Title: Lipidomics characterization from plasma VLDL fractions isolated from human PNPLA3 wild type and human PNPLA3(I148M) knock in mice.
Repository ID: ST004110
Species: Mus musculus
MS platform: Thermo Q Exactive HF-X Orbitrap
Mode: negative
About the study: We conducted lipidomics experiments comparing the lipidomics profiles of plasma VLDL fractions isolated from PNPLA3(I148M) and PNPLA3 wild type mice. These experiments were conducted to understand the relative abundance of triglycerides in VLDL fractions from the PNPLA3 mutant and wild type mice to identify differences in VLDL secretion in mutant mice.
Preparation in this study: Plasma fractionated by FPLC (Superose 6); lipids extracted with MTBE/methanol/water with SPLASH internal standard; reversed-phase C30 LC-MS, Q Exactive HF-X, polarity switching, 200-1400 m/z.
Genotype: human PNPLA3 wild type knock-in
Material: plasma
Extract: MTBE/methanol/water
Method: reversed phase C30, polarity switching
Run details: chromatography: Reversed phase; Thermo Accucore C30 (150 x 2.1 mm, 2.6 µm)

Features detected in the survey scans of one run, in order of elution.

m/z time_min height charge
409.1088 1.47 2.0e5 1
249.0062 1.47 1.7e5 -
235.1704 1.47 8.5e4 -
229.0375 1.47 5.9e4 -
523.1018 1.48 1.6e5 1
248.9496 1.48 1.2e5 -
431.1848 1.48 5.1e4 -
446.7687 1.56 5.2e4 -
514.9217 1.57 5.7e4 -
331.9732 1.57 5.4e4 -
214.8791 1.59 5.7e4 -
248.9445 1.60 1.5e5 -
293.1402 1.60 1.4e5 -
534.9315 1.60 5.0e4 -
239.0673 1.62 1.0e5 -
245.9890 1.62 6.0e4 -
346.9965 1.62 5.0e4 -
284.9430 1.63 6.9e4 -
226.9656 1.63 5.7e4 -
250.1602 1.64 5.5e4 -
301.5246 1.64 5.4e4 -
610.8434 1.64 5.0e4 -
227.7934 1.66 6.1e4 -
343.9954 1.66 5.1e4 -
289.0876 1.67 8.9e4 -
236.9298 1.69 2.3e5 -
250.9809 1.69 9.0e4 -
285.9092 1.69 7.9e4 -
237.9307 1.69 7.6e4 -
362.8760 1.69 7.5e4 -
239.9029 1.69 7.1e4 -
249.0015 1.72 1.2e5 -
346.9968 1.72 5.7e4 -
212.9791 1.72 5.1e4 -
248.8291 1.78 5.8e4 -
248.9435 1.80 2.0e5 -
794.9509 1.80 6.3e4 -
446.9064 1.81 7.3e4 -
233.1545 1.81 5.0e4 -
411.1042 1.84 5.1e4 -
208.0726 1.87 6.9e4 -
279.1641 1.89 1.1e5 -
458.8948 1.89 7.2e4 -
356.8882 1.89 5.9e4 -
343.9955 1.89 5.8e4 -
456.8982 1.90 6.3e4 -
249.9637 1.90 6.3e4 -
249.1186 1.90 5.6e4 -
222.8977 1.92 1.5e5 -
309.1739 1.92 7.5e4 -
248.9379 1.93 1.4e5 -
656.8224 1.93 6.3e4 -
624.8595 1.93 5.8e4 -
248.8269 1.93 5.0e4 -
654.8258 1.96 5.6e4 -
249.0063 1.98 1.8e5 -
248.9448 1.98 1.6e5 -
384.9358 1.98 5.5e4 -
610.8428 1.99 5.7e4 -
508.8930 2.02 5.3e4 -
224.9883 2.04 1.0e5 -
285.9093 2.04 6.7e4 -
844.9484 2.05 6.0e4 -
267.9190 2.05 4.9e4 -
283.1917 2.08 1.2e5 -
210.8976 2.08 5.1e4 -
331.9730 2.08 5.0e4 -
265.0716 2.11 6.7e4 -
421.2274 2.11 6.0e4 -
561.8782 2.11 5.1e4 -
522.9101 2.14 7.9e4 -
654.8253 2.16 5.1e4 -
249.1171 2.16 5.0e4 -
359.9028 2.19 7.4e4 -
297.9853 2.20 5.0e4 -
249.0021 2.22 1.6e5 -
356.8881 2.22 6.1e4 -
249.2139 2.22 5.1e4 -
256.9554 2.23 1.4e5 -
250.1602 2.23 4.9e4 -
262.9895 2.26 6.1e4 -
248.8294 2.28 6.3e4 -
542.8546 2.29 5.2e4 -
556.8710 2.32 6.1e4 -
297.9853 2.34 5.5e4 -
204.9566 2.38 6.5e4 -
224.9857 2.41 1.1e5 -
438.8080 2.41 6.8e4 -
249.2137 2.43 5.9e4 -
249.0408 2.44 1.8e5 -
362.8760 2.44 1.2e5 -
481.9237 2.44 1.1e5 -
250.9807 2.44 8.9e4 -
248.9450 2.46 2.0e5 -
242.1766 2.46 5.1e4 -
272.8989 2.47 6.2e4 -
214.8792 2.47 5.6e4 -
486.9522 2.47 5.4e4 -
249.0061 2.48 1.9e5 -
357.9046 2.50 1.1e5 -
249.2199 2.50 5.1e4 -
249.0515 2.55 1.3e5 -
485.1400 2.55 6.7e4 -
508.8934 2.55 6.7e4 -
492.8560 2.55 6.7e4 -
522.9105 2.55 5.0e4 -
297.1533 2.55 5.0e4 -
312.9214 2.58 5.3e4 -
378.9330 2.59 1.9e5 -
249.0097 2.59 9.5e4 -
249.1187 2.59 5.9e4 -
224.9822 2.61 9.2e4 -
248.7303 2.62 1.1e5 -
359.9031 2.62 5.5e4 -
446.9069 2.62 5.0e4 -
250.9809 2.64 5.4e4 -
229.0081 2.65 7.5e4 -
346.9970 2.65 5.2e4 -
349.8734 2.67 1.5e5 -
248.9367 2.70 8.8e4 -
224.8951 2.70 7.4e4 -
249.0063 2.71 1.6e5 -
248.9496 2.71 1.4e5 -
371.8765 2.71 1.1e5 -
224.9864 2.73 9.0e4 -
212.9790 2.74 6.1e4 -
285.9091 2.74 5.9e4 -
460.8922 2.79 6.1e4 -
616.8701 2.79 4.9e4 -
303.9142 2.80 1.1e5 -
304.9144 2.80 6.1e4 -
540.9238 2.80 5.7e4 -
480.9605 2.80 5.3e4 -
248.9423 2.82 2.0e5 -
249.0016 2.82 1.8e5 -
224.9838 2.82 1.0e5 -
390.8220 2.82 8.0e4 -
239.9029 2.82 5.6e4 -
446.9062 2.83 5.7e4 -
242.1765 2.85 7.1e4 -
226.9656 2.85 5.5e4 -
214.8792 2.85 5.3e4 -
249.0062 2.88 1.5e5 -
556.8715 2.89 6.1e4 -
227.7933 2.89 5.2e4 -
380.9312 2.91 9.4e4 -
586.8389 2.91 7.7e4 -
514.9215 2.91 6.8e4 -
249.2135 2.91 5.6e4 -
248.9428 2.94 2.0e5 -
224.9798 2.96 6.1e4 -
339.2004 2.99 2.5e5 -
331.9732 2.99 6.3e4 -
219.0984 2.99 5.5e4 -
312.9214 2.99 5.2e4 -
272.8990 3.01 5.5e4 -
472.9110 3.02 5.9e4 -
346.9963 3.02 5.7e4 -
394.8911 3.05 5.8e4 -
247.1054 3.05 5.5e4 -
548.8829 3.05 5.0e4 -
508.8933 3.07 7.2e4 -
794.9514 3.08 6.7e4 -
247.7948 3.08 5.8e4 -
212.9648 3.10 6.9e4 -
229.0508 3.10 6.5e4 -
356.8882 3.10 6.4e4 -
359.9029 3.11 5.0e4 -
272.0508 3.11 5.0e4 -
242.1765 3.13 5.3e4 -
237.9309 3.13 5.2e4 -
249.0065 3.16 2.2e5 -
561.8785 3.16 7.5e4 -
225.8972 3.16 7.0e4 -
284.9430 3.16 6.6e4 -
250.9806 3.16 6.0e4 -
540.3313 3.17 6.2e4 -
490.8587 3.22 5.9e4 -
227.0281 3.22 5.4e4 -
554.9394 3.25 4.9e4 -
226.8008 3.28 7.3e4 -
225.9084 3.31 1.5e5 -
582.9093 3.31 6.7e4 -
248.8282 3.32 7.4e4 -
542.8540 3.32 5.8e4 -
644.8048 3.32 4.9e4 -
249.2192 3.34 5.3e4 -
513.3694 3.35 1.3e5 -
316.0962 3.35 7.4e4 -
590.8979 3.35 6.2e4 -
371.1193 3.35 5.2e4 -
641.3784 3.37 7.8e4 -
247.7951 3.37 5.0e4 -
514.9219 3.38 6.7e4 -
356.8890 3.38 6.0e4 -
586.8383 3.41 5.7e4 -
262.9896 3.41 5.1e4 -
576.8823 3.42 5.7e4 -
446.9066 3.44 6.1e4 -
331.9729 3.44 5.5e4 -
212.9789 3.47 6.7e4 -
238.0080 3.49 1.7e5 -
522.9104 3.49 6.7e4 -
243.0605 3.49 5.5e4 -
392.8199 3.50 1.2e5 -
249.1184 3.50 6.3e4 -
250.1602 3.50 6.1e4 -
359.9028 3.52 5.4e4 -
616.8701 3.53 6.4e4 -
244.0553 3.56 5.3e4 -
638.8128 3.56 5.2e4 -
249.0052 3.58 2.2e5 -
728.4376 3.58 8.5e4 -
658.8199 3.58 5.7e4 -
230.9560 3.59 8.2e4 -
472.9108 3.59 5.6e4 -
227.0281 3.59 5.3e4 -
586.8380 3.59 5.1e4 -
346.9974 3.61 6.8e4 -
460.8918 3.61 5.8e4 -
224.8952 3.62 5.5e4 -
376.0679 3.62 4.9e4 -
794.9507 3.65 6.1e4 -
316.9611 3.65 5.1e4 -
505.9040 3.65 4.9e4 -
602.8540 3.67 7.3e4 -
458.8949 3.70 8.9e4 -
247.7950 3.70 5.1e4 -
227.9064 3.71 9.0e4 -
236.9296 3.71 8.8e4 -
504.8753 3.71 4.9e4 -
480.9607 3.73 7.5e4 -
561.8786 3.73 7.3e4 -
494.8528 3.73 5.5e4 -
394.8910 3.74 5.9e4 -
335.8918 3.74 5.3e4 -
248.9381 3.76 1.6e5 -
426.8864 3.76 1.0e5 -
369.8785 3.77 2.3e5 -
424.8887 3.77 2.1e5 -
348.8578 3.77 7.1e4 -
249.1163 3.79 6.9e4 -
576.8824 3.80 5.9e4 -
245.9890 3.81 7.1e4 -
331.9731 3.81 5.7e4 -
548.8830 3.83 5.4e4 -
248.9494 3.84 2.0e5 -
680.4156 3.84 1.4e5 -
248.8302 3.84 7.1e4 -
227.0280 3.84 5.5e4 -
514.9218 3.86 7.8e4 -
200.9190 3.86 4.9e4 -
224.9815 3.87 1.1e5 -
239.9029 3.87 6.1e4 -
616.8703 3.87 6.1e4 -
249.0051 3.89 2.2e5 -
681.4193 3.90 5.5e4 -
250.1607 3.92 5.4e4 -
212.9790 3.93 5.8e4 -
331.9730 3.95 5.9e4 -
272.8988 3.96 6.0e4 -
236.9295 3.98 8.6e4 -
556.8710 3.98 5.7e4 -
472.9108 3.98 5.6e4 -
250.9807 3.99 6.0e4 -
316.9610 3.99 5.2e4 -
470.9130 4.01 6.0e4 -
572.8215 4.01 5.8e4 -
348.8574 4.02 7.2e4 -
312.9213 4.04 5.5e4 -
638.8130 4.05 5.6e4 -
249.1197 4.07 6.4e4 -
844.9486 4.08 9.9e4 -
249.1172 4.10 6.5e4 -
658.8205 4.10 6.0e4 -
250.1605 4.11 5.9e4 -
224.9765 4.13 1.1e5 -
226.9656 4.13 7.0e4 -
540.9237 4.13 6.7e4 -
438.8079 4.13 5.3e4 -
634.8811 4.14 5.8e4 -
231.0491 4.16 5.0e4 -
249.0066 4.17 2.2e5 -
245.9891 4.17 5.8e4 -
522.9104 4.19 7.2e4 -
284.9430 4.19 7.0e4 -
248.8296 4.19 6.9e4 -
642.8073 4.23 6.6e4 -
339.2009 4.23 5.3e4 -
243.0604 4.25 5.1e4 -
504.8773 4.25 4.9e4 -
446.9065 4.28 6.9e4 -
242.1766 4.28 5.8e4 -
338.2708 4.33 1.9e5 -
371.1192 4.33 7.2e4 -
460.8920 4.33 6.0e4 -
248.8271 4.35 6.9e4 -
534.8671 4.35 5.4e4 -
204.9565 4.36 6.0e4 -
272.0508 4.36 5.3e4 -
250.9809 4.38 1.4e5 -
285.9091 4.38 9.6e4 -
573.8913 4.38 5.2e4 -
249.1170 4.39 7.0e4 -
561.8788 4.39 6.3e4 -
470.9132 4.39 6.2e4 -
244.0554 4.39 5.6e4 -
249.9639 4.41 5.5e4 -
602.8538 4.42 8.0e4 -
249.2141 4.42 5.0e4 -
239.9030 4.44 5.9e4 -
587.9069 4.44 5.7e4 -
248.7303 4.45 1.1e5 -
794.9527 4.45 5.5e4 -
638.8128 4.45 5.2e4 -
249.0015 4.47 2.0e5 -
838.9482 4.47 5.0e4 -
248.9427 4.48 2.3e5 -
247.7949 4.48 7.1e4 -
304.9145 4.50 6.6e4 -
248.9063 4.51 1.9e5 -
348.8582 4.51 1.0e5 -
486.9524 4.51 6.9e4 -
470.9134 4.53 5.1e4 -
548.8822 4.53 5.1e4 -
356.8882 4.54 7.4e4 -
394.8910 4.54 6.5e4 -
346.9972 4.56 5.9e4 -
514.8945 4.56 5.0e4 -
331.9731 4.57 5.8e4 -
326.2704 4.59 1.3e5 -
584.8410 4.59 6.7e4 -
632.8829 4.60 5.6e4 -
636.8780 4.60 5.1e4 -
554.9393 4.62 5.6e4 -
494.8716 4.62 4.9e4 -
284.9430 4.63 5.9e4 -
532.9318 4.63 5.3e4 -
224.9764 4.65 1.1e5 -
245.9890 4.66 6.7e4 -
572.8220 4.68 6.5e4 -
230.9561 4.68 5.7e4 -
438.8079 4.68 5.2e4 -
248.9496 4.71 1.4e5 -
456.8981 4.71 8.4e4 -
610.8429 4.72 8.6e4 -
208.0726 4.72 8.0e4 -
204.9566 4.72 5.4e4 -
587.9075 4.72 5.0e4 -
227.0281 4.74 4.9e4 -
621.8676 4.75 7.0e4 -
226.9656 4.77 5.1e4 -
250.9809 4.78 1.7e5 -
348.8578 4.78 1.5e5 -
248.8267 4.78 6.5e4 -
362.8762 4.78 6.1e4 -
576.8825 4.81 7.3e4 -
556.8711 4.82 8.8e4 -
356.9141 4.82 7.7e4 -
380.9311 4.84 6.6e4 -
249.0064 4.85 2.2e5 -
481.9237 4.85 6.2e4 -
574.8176 4.85 5.6e4 -
371.1189 4.85 5.2e4 -
634.8803 4.87 7.4e4 -
284.9429 4.87 6.1e4 -
272.0508 4.87 6.0e4 -
249.0408 4.88 2.3e5 -
230.9560 4.88 8.0e4 -
394.8907 4.88 4.9e4 -
331.9733 4.90 7.2e4 -
492.8560 4.91 8.1e4 -
212.9649 4.91 7.7e4 -
249.1192 4.94 7.5e4 -
229.0081 4.94 6.6e4 -
644.8049 4.94 5.6e4 -
359.9029 4.94 5.4e4 -
249.2141 4.96 7.4e4 -
376.0681 4.96 5.6e4 -
621.8676 4.97 5.1e4 -
573.8911 4.97 4.9e4 -
272.8988 5.00 5.8e4 -
522.9104 5.02 6.4e4 -
346.9972 5.02 6.2e4 -
262.9896 5.02 6.0e4 -
248.9424 5.03 2.4e5 -
552.9424 5.03 1.1e5 -
584.8411 5.03 5.9e4 -
348.8588 5.05 2.4e5 -
470.9131 5.05 5.2e4 -
494.8718 5.05 4.9e4 -
500.9067 5.06 9.4e4 -
284.9429 5.08 6.3e4 -
534.8669 5.08 5.2e4 -
585.9094 5.08 5.1e4 -
572.8219 5.11 4.8e4 -
452.9233 5.14 5.5e4 -
235.9192 5.15 6.7e4 -
514.9217 5.17 9.2e4 -
590.8979 5.18 7.5e4 -
